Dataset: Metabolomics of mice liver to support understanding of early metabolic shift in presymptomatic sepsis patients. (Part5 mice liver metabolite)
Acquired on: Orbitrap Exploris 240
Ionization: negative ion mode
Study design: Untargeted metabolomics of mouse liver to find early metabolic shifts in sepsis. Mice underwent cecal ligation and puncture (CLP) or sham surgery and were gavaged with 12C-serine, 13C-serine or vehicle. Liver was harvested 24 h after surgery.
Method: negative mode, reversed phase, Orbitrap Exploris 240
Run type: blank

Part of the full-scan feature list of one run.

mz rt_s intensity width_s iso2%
556.764 388 2.3e4 22 -
330.827 389 2.8e4 91 -
94.917 389 2.4e4 24 -
124.886 389 2.3e4 10 -
522.776 389 2.3e4 8 -
269.975 390 7.6e4 4 -
141.868 390 5.4e4 81 -
483.792 390 2.6e4 9 -
308.864 390 7.4e4 77 -
265.877 390 2.9e4 54 -
271.166 391 4.6e4 3 -
185.875 392 8.4e4 80 -
257.049 392 6.0e4 3 -
280.825 392 2.8e4 47 -
179.981 392 2.4e4 13 -
102.934 393 5.5e4 7 -
184.856 393 5.4e4 41 -
524.775 393 4.3e4 7 -
302.874 393 2.7e4 85 -
295.882 394 4.0e4 58 -
220.814 394 4.0e4 43 -
279.866 394 3.8e4 46 -
214.867 395 9.0e4 45 -
195.855 395 3.6e4 39 -
178.880 395 7.8e4 62 -
242.852 395 5.6e4 78 -
293.897 395 2.5e4 13 -
186.853 396 3.6e4 36 -
472.761 396 2.6e4 4 -
200.851 396 2.5e4 78 -
274.960 397 2.7e4 89 -
303.926 398 3.3e4 8 -
93.909 399 3.1e4 57 -
176.979 399 2.9e4 95 -
679.705 399 2.7e4 8 -
159.878 399 2.7e4 39 -
186.876 399 2.3e4 6 -
127.942 400 2.6e4 15 -
150.876 401 8.6e4 65 -
159.897 401 8.5e4 57 -
240.872 401 7.5e4 85 -
226.892 401 7.4e4 39 -
191.860 401 6.7e4 35 -
269.877 401 5.0e4 41 -
281.903 401 4.2e4 44 -
269.838 401 3.3e4 31 -
281.863 402 2.9e4 32 -
184.878 402 2.4e4 58 -
235.858 402 9.9e4 66 -
193.857 402 6.3e4 49 -
193.839 402 5.3e4 58 -
244.849 402 2.3e4 46 -
216.864 403 7.0e4 26 -
179.842 403 2.4e4 8 -
180.905 404 3.6e4 53 -
102.934 404 5.1e4 8 -
331.906 404 4.7e4 4 -
341.935 404 3.1e4 6 -
225.008 404 3.0e4 4 -
176.906 404 2.4e4 4 -
622.761 404 2.3e4 7 -
747.693 405 2.5e4 10 -
121.029 406 6.0e4 6 -
207.012 406 5.4e4 3 -
228.908 406 3.8e4 21 -
271.874 406 3.6e4 45 -
558.717 406 2.3e4 13 -
210.867 407 5.6e4 41 -
619.767 407 2.9e4 8 -
223.901 408 7.8e4 42 -
102.933 408 4.7e4 5 -
232.840 408 2.8e4 30 -
500.784 408 2.3e4 7 -
191.843 409 4.7e4 31 -
187.842 409 3.8e4 27 -
468.817 409 2.7e4 3 -
439.888 409 2.3e4 18 -
180.879 410 3.3e4 48 -
136.984 410 3.3e4 43 -
377.042 410 5.3e4 3 -
367.013 410 4.0e4 3 -
472.761 410 2.8e4 18 -
294.870 410 2.3e4 34 -
236.979 411 9.5e4 5 -
121.905 412 9.2e4 3 -
99.926 412 8.5e4 3 -
212.911 412 7.3e4 3 -
176.875 412 5.8e4 5 -
205.883 412 3.9e4 63 -
127.942 412 3.7e4 5 -
271.835 412 3.6e4 56 -
171.947 412 3.6e4 13 -
247.902 412 3.0e4 43 -
237.873 412 2.9e4 30 -
174.951 412 2.7e4 4 -
158.939 412 2.7e4 13 -
505.802 413 3.3e4 33 -
305.870 413 2.5e4 29 -
489.825 413 2.4e4 6 -
206.855 413 5.4e4 28 -
